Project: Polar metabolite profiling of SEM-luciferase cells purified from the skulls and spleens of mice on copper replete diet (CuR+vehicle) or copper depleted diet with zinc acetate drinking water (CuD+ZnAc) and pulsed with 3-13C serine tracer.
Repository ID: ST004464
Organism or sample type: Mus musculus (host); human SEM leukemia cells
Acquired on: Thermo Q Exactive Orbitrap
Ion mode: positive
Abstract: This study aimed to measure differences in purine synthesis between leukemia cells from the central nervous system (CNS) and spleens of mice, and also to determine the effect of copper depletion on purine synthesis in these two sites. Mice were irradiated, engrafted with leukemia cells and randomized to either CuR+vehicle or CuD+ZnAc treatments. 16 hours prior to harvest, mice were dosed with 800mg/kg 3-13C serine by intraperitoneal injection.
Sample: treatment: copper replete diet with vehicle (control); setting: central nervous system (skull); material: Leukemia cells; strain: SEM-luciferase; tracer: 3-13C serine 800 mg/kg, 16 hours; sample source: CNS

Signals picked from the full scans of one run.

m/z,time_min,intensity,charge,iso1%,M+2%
786.568,1.81,3.1e7,1,50,-
810.569,1.81,2.2e7,1,50,-
788.583,1.81,1.9e7,1,44,13
782.537,1.81,1.6e7,1,52,-
758.537,1.81,1.6e7,1,48,-
784.552,1.81,1.4e7,1,49,-
732.520,1.81,1.3e7,1,46,-
808.553,1.81,1.2e7,1,49,-
768.521,1.81,4.8e6,1,52,21
836.586,1.81,3.6e6,1,47,-
834.569,1.81,3.5e6,1,61,-
832.553,1.81,3.1e6,1,50,-
796.589,1.81,2.8e6,1,53,22
744.520,1.81,2.0e6,1,47,-
756.521,1.81,1.9e6,1,50,-
746.572,1.81,1.9e6,1,51,14
794.573,1.81,1.7e6,1,50,-
746.535,1.81,1.6e6,-,-,-
724.494,1.81,1.4e6,-,-,-
84.508,1.81,1.3e6,-,-,-
830.538,1.81,1.2e6,1,54,-
742.504,1.81,1.1e6,-,-,-
730.505,1.81,1.0e6,1,49,-
84.507,1.81,9.9e5,-,-,-
87.399,1.81,9.7e5,-,-,-
772.589,1.81,9.6e5,1,49,-
806.537,1.83,4.5e6,1,53,-
706.505,1.83,2.4e6,1,48,14
768.558,1.83,2.0e6,1,54,-
87.091,1.83,1.1e6,-,-,-
780.521,1.83,1.1e6,1,55,-
744.557,1.83,9.8e5,1,46,-
646.366,1.85,1.3e6,1,40,-
703.541,1.87,1.1e7,1,46,17
376.240,1.87,8.2e6,-,-,-
311.173,1.87,5.4e6,1,17,-
442.011,1.87,4.6e6,1,17,10
356.226,1.87,4.2e6,1,22,-
434.287,1.87,3.6e6,1,25,-
753.530,1.87,1.5e6,-,-,-
239.123,1.87,1.2e6,-,-,-
380.172,1.87,1.1e6,-,-,-
572.402,1.87,1.0e6,1,33,-
446.967,1.88,3.0e6,1,18,-
528.377,1.88,1.4e6,1,31,-
558.314,1.88,1.2e6,1,35,-
477.351,1.88,1.2e6,1,28,-
352.143,1.88,1.1e6,-,-,-
690.393,1.88,1.0e6,1,45,-
124.086,1.90,1.2e7,-,-,-
870.967,1.90,1.8e6,1,39,24
457.277,1.90,1.0e6,-,-,-
393.266,1.92,1.7e7,1,22,4
421.294,1.92,1.1e7,1,25,-
449.323,1.92,7.4e6,1,24,6
473.980,1.92,2.5e6,-,-,-
440.332,1.92,2.1e6,1,24,16
396.310,1.92,1.9e6,1,26,-
557.161,1.92,1.4e6,1,33,-
602.340,1.92,1.3e6,1,32,-
514.289,1.92,1.2e6,-,-,-
701.524,1.92,1.1e6,1,38,-
892.950,1.92,9.9e5,1,52,-
470.039,1.94,2.0e6,-,-,-
484.355,1.94,1.9e6,1,25,-
377.244,1.94,1.8e6,-,-,-
308.268,1.94,1.5e6,-,-,-
352.289,1.94,1.5e6,1,25,-
412.367,1.94,1.1e6,1,27,-
380.318,1.94,1.0e6,-,-,-
468.945,1.96,5.0e6,1,20,-
524.338,1.96,2.0e6,-,-,-
484.919,1.96,1.2e6,-,-,-
74.096,1.98,7.9e6,-,-,-
358.184,1.98,4.7e6,1,24,-
264.071,2.00,3.1e6,1,12,27
400.320,2.00,1.9e6,1,27,-
291.243,2.00,1.3e6,-,-,-
336.297,2.00,1.2e6,-,-,-
360.164,2.02,1.4e6,1,25,-
692.373,2.04,2.3e6,1,32,10
696.404,2.04,2.0e6,1,35,-
736.399,2.04,1.2e6,1,52,-
124.086,2.06,1.6e7,-,-,-
226.177,2.06,1.6e7,1,13,-
244.185,2.06,1.1e7,1,17,-
564.325,2.06,9.2e6,1,27,6
74.096,2.06,7.8e6,-,-,-
608.350,2.06,6.9e6,1,31,7
604.319,2.06,4.3e6,1,29,9
652.377,2.06,4.2e6,1,34,7
289.239,2.06,3.8e6,1,18,-
648.346,2.06,3.5e6,1,31,10
459.042,2.06,2.9e6,1,24,-
302.232,2.06,2.5e6,1,16,-
266.165,2.06,2.0e6,-,-,-
496.310,2.06,1.6e6,1,33,-
357.219,2.06,1.3e6,2,44,-
309.215,2.06,1.2e6,-,-,-
198.184,2.06,1.2e6,-,-,-
379.229,2.06,1.2e6,2,50,-
740.431,2.06,1.0e6,1,35,-
520.299,2.08,1.0e7,1,25,5
560.294,2.08,4.2e6,1,29,-
149.059,2.08,2.3e6,-,-,-
648.224,2.08,1.6e6,1,38,-
230.170,2.11,1.5e6,-,-,-
476.277,2.13,1.1e7,1,22,4
516.268,2.13,3.6e6,1,23,-
212.163,2.13,2.6e6,-,-,-
251.179,2.13,2.4e6,-,-,-
432.255,2.15,1.1e7,1,22,4
472.246,2.15,2.9e6,1,30,-
348.048,2.15,1.4e6,-,-,-
343.279,2.15,1.1e6,-,-,-
286.239,2.15,1.1e6,-,-,-
98.071,2.17,2.3e6,-,-,-
216.193,2.17,1.0e6,-,-,-
388.235,2.19,1.2e7,1,20,3
198.148,2.19,1.6e6,-,-,-
85.076,2.19,1.4e6,-,-,-
238.095,2.19,1.3e6,-,-,-
124.086,2.21,1.8e7,-,-,-
344.212,2.21,1.2e7,1,14,3
327.187,2.21,2.4e6,-,-,-
428.224,2.21,2.0e6,1,20,-
222.028,2.21,2.0e6,-,-,-
214.178,2.21,1.4e6,-,-,-
300.190,2.23,7.4e6,1,11,20
283.165,2.23,4.9e6,1,12,-
283.020,2.23,1.2e6,-,-,-
328.219,2.23,1.2e6,-,-,-
431.011,2.23,1.0e6,-,-,-
239.062,2.25,7.2e6,1,12,-
73.076,2.27,5.0e6,-,-,-
112.086,2.27,4.6e6,-,-,-
284.197,2.27,1.5e6,-,-,-
137.082,2.27,1.3e6,-,-,-
140.081,2.27,1.2e6,-,-,-
154.097,2.27,1.1e6,-,-,-
97.076,2.27,1.1e6,-,-,-
239.144,2.31,9.4e6,1,10,-
124.086,2.31,8.5e6,-,-,-
256.169,2.31,1.9e6,-,-,-
192.159,2.36,9.7e6,1,9,-
195.122,2.40,1.4e7,1,9,-
240.176,2.40,2.4e6,1,11,-
114.091,2.44,2.5e6,1,6,-
121.075,2.46,2.2e6,-,-,-
167.081,2.48,9.3e6,1,9,-
260.178,2.48,1.3e6,-,-,-
416.998,2.50,1.6e6,1,21,-
149.070,2.50,1.5e6,-,-,-
85.076,2.50,1.4e6,-,-,-
98.071,2.52,1.4e6,-,-,-
268.952,2.56,4.4e6,1,9,4
138.091,2.56,2.8e6,1,12,-
284.924,2.56,1.1e6,-,-,-
151.096,2.57,4.2e6,1,7,5
168.122,2.57,1.2e6,-,-,-
130.086,2.57,1.2e6,-,-,-
85.076,2.73,1.4e6,-,-,-
246.164,2.77,1.9e6,1,13,-
472.886,2.80,2.7e6,1,16,15
473.980,2.82,5.0e6,-,-,-
123.055,2.82,3.9e6,1,8,-
102.054,2.82,2.2e6,-,-,-
900.832,2.82,1.0e6,1,37,33
878.849,2.88,4.3e6,1,36,34
440.918,2.88,1.8e6,1,18,-
474.983,2.88,9.5e5,-,-,-
466.878,2.90,1.1e7,1,17,18
477.920,2.90,9.5e6,1,18,17
873.893,2.90,5.0e6,1,39,30
73.076,2.90,3.9e6,-,-,-
482.876,2.90,2.5e6,1,17,19
112.086,2.90,2.2e6,-,-,-
97.076,2.90,1.5e6,-,-,-
101.070,2.90,1.4e6,-,-,-
868.858,2.90,1.4e6,1,35,32
450.907,2.92,3.3e7,1,16,12
846.876,2.92,4.0e6,1,33,29
98.071,2.92,1.8e6,-,-,-
836.885,2.94,1.6e6,1,29,23
232.150,2.98,5.7e7,1,12,1
202.179,2.98,1.1e6,-,-,-
445.952,3.02,1.7e8,1,17,12
185.091,3.05,1.5e7,1,8,-
74.096,3.05,3.8e6,-,-,-
410.918,3.05,2.8e6,1,18,-
258.072,3.05,1.2e6,-,-,-
445.984,3.05,1.1e6,1,15,-
647.424,3.11,2.3e7,1,47,12
257.070,3.11,9.7e6,-,-,-
448.950,3.13,3.6e6,1,10,-
841.920,3.13,2.1e6,-,-,-
442.012,3.13,1.3e6,-,-,-
124.086,3.17,7.3e6,-,-,-
101.070,3.17,1.2e6,-,-,-
113.070,3.24,2.8e6,1,7,-
74.096,3.32,3.1e6,-,-,-
255.037,3.32,2.5e6,-,-,-
434.909,3.32,2.5e6,-,-,-
343.097,3.32,1.1e6,-,-,-
73.076,3.32,1.0e6,-,-,-
112.086,3.32,9.9e5,-,-,-
218.135,3.46,3.0e6,1,11,-
180.086,3.53,2.5e6,-,-,-
220.115,3.55,6.3e6,1,11,-
74.096,3.55,2.8e6,-,-,-
241.150,3.55,1.0e6,1,17,-
120.080,3.63,1.6e7,-,-,-
129.104,3.65,5.2e6,-,-,-
143.081,3.65,2.1e6,-,-,-
74.096,3.67,3.2e6,-,-,-
166.085,3.78,4.4e7,-,-,-
74.096,3.78,3.0e6,-,-,-
176.113,3.80,1.8e7,-,-,-
130.158,3.80,8.7e6,-,-,-
129.104,3.80,7.9e6,-,-,-
114.066,3.80,6.8e6,1,5,-
117.084,3.80,6.5e6,-,-,-
172.106,3.80,2.1e6,-,-,-
175.109,3.80,1.8e6,-,-,-
126.100,3.80,1.2e6,-,-,-
146.980,3.82,9.5e5,-,-,-
120.080,3.84,2.9e7,1,10,-
289.045,3.86,1.8e7,1,12,-
167.089,3.86,4.4e6,-,-,-
413.983,4.13,1.5e8,1,16,8
809.946,4.13,3.0e7,1,35,22
338.327,4.13,7.9e6,1,24,-
124.086,4.13,2.6e6,-,-,-
89.997,4.13,9.8e5,-,-,-
120.065,4.14,1.2e6,-,-,-
146.980,4.16,1.0e6,-,-,-
413.960,4.16,1.0e6,-,-,-
148.060,4.18,2.8e6,-,-,-
378.949,4.18,2.0e6,-,-,-
416.981,4.18,1.8e6,-,-,-
255.037,4.18,1.3e6,-,-,-
137.045,4.20,1.4e6,-,-,-
86.096,4.24,4.5e6,-,-,-
414.012,4.32,1.1e6,-,-,-
92.110,4.37,1.9e6,-,-,-
173.091,4.37,1.5e6,-,-,-
144.981,4.39,3.0e6,1,6,48
202.070,4.39,1.2e6,1,13,-
132.101,4.41,2.9e7,1,7,1
86.096,4.41,7.0e6,-,-,-
345.071,4.43,2.8e6,1,19,-
255.037,4.43,1.3e6,-,-,-
301.037,4.45,6.8e6,1,12,4
74.096,4.45,3.0e6,-,-,-
204.121,4.47,6.2e7,1,10,1
148.060,4.47,4.0e6,1,5,-
419.942,4.47,1.7e6,-,-,-
337.017,4.47,1.6e6,1,16,9
192.086,4.49,1.2e6,-,-,-
814.902,4.53,1.5e7,1,34,22
418.938,4.53,9.9e6,-,-,-
74.096,4.53,3.0e6,-,-,-
129.104,4.55,1.0e6,-,-,-
124.086,4.57,1.1e7,-,-,-
92.110,4.58,2.9e6,-,-,-
450.907,4.58,2.8e6,1,16,-
118.089,4.62,2.3e6,-,-,-
118.081,4.64,2.3e6,-,-,-
118.080,4.64,1.1e6,-,-,-
139.118,4.66,1.7e7,-,-,-
74.096,4.66,2.8e6,-,-,-
263.068,4.68,2.9e6,-,-,-
118.090,4.68,2.7e6,-,-,-
245.059,4.68,1.4e6,-,-,-
150.058,4.70,2.6e6,-,-,-
118.082,4.74,2.5e6,-,-,-
118.086,4.78,3.7e8,1,6,-
74.096,4.78,2.9e6,-,-,-
176.139,4.78,2.6e6,1,10,-
119.083,4.78,1.3e6,-,-,-
120.065,4.81,7.6e6,-,-,-
119.089,4.85,1.6e7,-,-,-
102.055,4.87,3.2e6,-,-,-
133.031,4.93,3.5e6,1,7,-
199.107,4.93,1.7e6,-,-,-
216.131,4.93,1.4e6,-,-,-
150.058,4.95,1.7e7,1,6,5
188.070,4.95,1.6e7,1,12,-
156.071,4.95,1.3e7,-,-,-
205.095,4.95,1.3e7,1,13,-
102.055,4.95,5.6e6,-,-,-
138.048,4.95,4.3e6,-,-,-
124.086,4.95,4.2e6,-,-,-
88.075,4.99,1.7e6,-,-,-
203.102,5.10,1.6e6,-,-,-
102.055,5.20,1.6e7,-,-,-
222.094,5.26,2.8e6,1,8,-
120.065,5.27,2.4e7,1,5,-
185.091,5.27,3.1e6,1,7,-
102.055,5.29,2.2e7,-,-,-
130.159,5.37,2.4e7,1,8,-
103.058,5.37,1.1e6,-,-,-
192.050,5.45,9.7e5,-,-,-
148.096,5.51,1.7e6,1,7,-
130.086,5.56,3.7e6,1,6,-
74.096,5.60,2.8e6,-,-,-
836.886,5.76,1.7e6,1,37,27
72.081,5.79,2.4e6,1,5,-
124.100,5.81,2.8e6,-,-,-
178.122,5.81,2.6e6,1,13,-
176.139,5.85,2.3e6,1,9,-
139.122,5.93,7.0e6,-,-,-
241.150,5.93,1.7e6,1,12,-
102.127,5.95,1.1e7,1,7,-
74.096,5.97,3.1e6,-,-,-
158.153,5.99,5.3e6,1,9,-
116.066,5.99,1.1e6,-,-,-
537.970,6.08,1.6e6,1,23,12
275.079,6.08,1.4e6,-,-,-
139.050,6.08,1.3e6,-,-,-
157.060,6.08,1.1e6,-,-,-
116.070,6.10,2.0e8,1,6,1
122.084,6.10,1.7e7,-,-,-
74.096,6.10,3.6e6,-,-,-
70.065,6.10,3.5e6,1,8,-
322.063,6.12,1.1e6,-,-,-
120.065,6.14,1.5e7,1,5,-
116.067,6.14,1.1e6,-,-,-
123.043,6.16,2.6e6,-,-,-
378.120,6.18,1.3e7,1,16,3
463.063,6.18,1.2e6,-,-,-
145.099,6.20,3.6e6,-,-,-
321.115,6.20,2.9e6,1,14,-
308.122,6.20,1.6e6,-,-,-
221.110,6.20,1.0e6,-,-,-
263.068,6.22,9.9e7,1,11,2
245.060,6.22,3.0e7,1,10,1
170.092,6.22,2.9e7,1,7,1
285.048,6.22,1.5e7,1,11,2
124.086,6.22,6.2e6,-,-,-
102.055,6.22,5.2e6,-,-,-
115.039,6.22,4.6e6,1,6,-
227.052,6.22,1.4e6,-,-,-
197.044,6.22,1.2e6,-,-,-
261.053,6.22,1.1e6,-,-,-
119.049,6.24,2.2e6,1,9,-
73.076,6.24,1.9e6,-,-,-
112.087,6.24,1.3e6,-,-,-
101.071,6.24,1.3e6,-,-,-
182.080,6.26,4.4e7,1,10,-
136.075,6.26,1.0e7,1,10,2
165.054,6.26,1.0e7,1,10,-
123.044,6.26,4.1e6,1,8,-
147.043,6.26,2.5e6,1,9,16
188.100,6.26,1.9e6,-,-,-
307.028,6.26,1.1e6,-,-,-
192.108,6.27,1.8e7,-,-,-
145.099,6.27,4.1e6,-,-,-
174.084,6.27,3.6e6,-,-,-
191.104,6.27,1.3e6,-,-,-
144.982,6.29,1.2e6,-,-,-
444.124,6.33,2.0e6,-,-,-
90.091,6.33,1.8e6,-,-,-
301.020,6.33,1.1e6,-,-,-
262.084,6.35,1.2e6,1,21,-
721.473,6.43,1.9e6,-,-,-
189.086,6.43,1.3e6,-,-,-
162.112,6.49,1.1e8,1,8,-
230.182,6.52,1.5e6,-,-,-
296.120,6.52,1.3e6,-,-,-
146.117,6.54,2.8e7,1,8,1
444.354,6.54,2.5e6,1,29,-
236.010,6.54,1.8e6,1,10,-
457.278,6.54,1.5e6,-,-,-
307.054,6.54,1.0e6,-,-,-
88.112,6.58,4.3e6,-,-,-
385.109,6.60,2.6e6,1,22,-
116.070,6.68,3.5e7,-,-,-
175.107,6.68,2.3e6,1,9,-
166.052,6.77,2.0e6,1,7,-
203.065,6.77,1.6e6,1,8,-
253.098,6.79,1.0e6,-,-,-
104.070,6.81,3.5e6,1,4,-
318.992,6.85,9.3e6,1,12,-
648.428,6.85,3.2e6,-,-,-
209.001,6.85,1.0e6,-,-,-
269.032,6.87,6.7e6,-,-,-
73.076,6.89,1.2e6,-,-,-
247.052,6.91,2.1e7,1,7,2
173.020,6.91,1.2e6,-,-,-
192.049,6.93,4.6e7,1,7,1
322.999,6.93,4.7e6,1,8,-
122.081,6.93,1.8e6,-,-,-
438.075,6.93,1.1e6,-,-,-
113.107,6.98,2.4e6,-,-,-
88.112,7.00,1.1e7,1,6,-
112.086,7.06,1.1e6,-,-,-
292.000,7.14,6.0e6,1,8,-
313.980,7.14,9.8e5,-,-,-
333.022,7.16,1.6e6,-,-,-
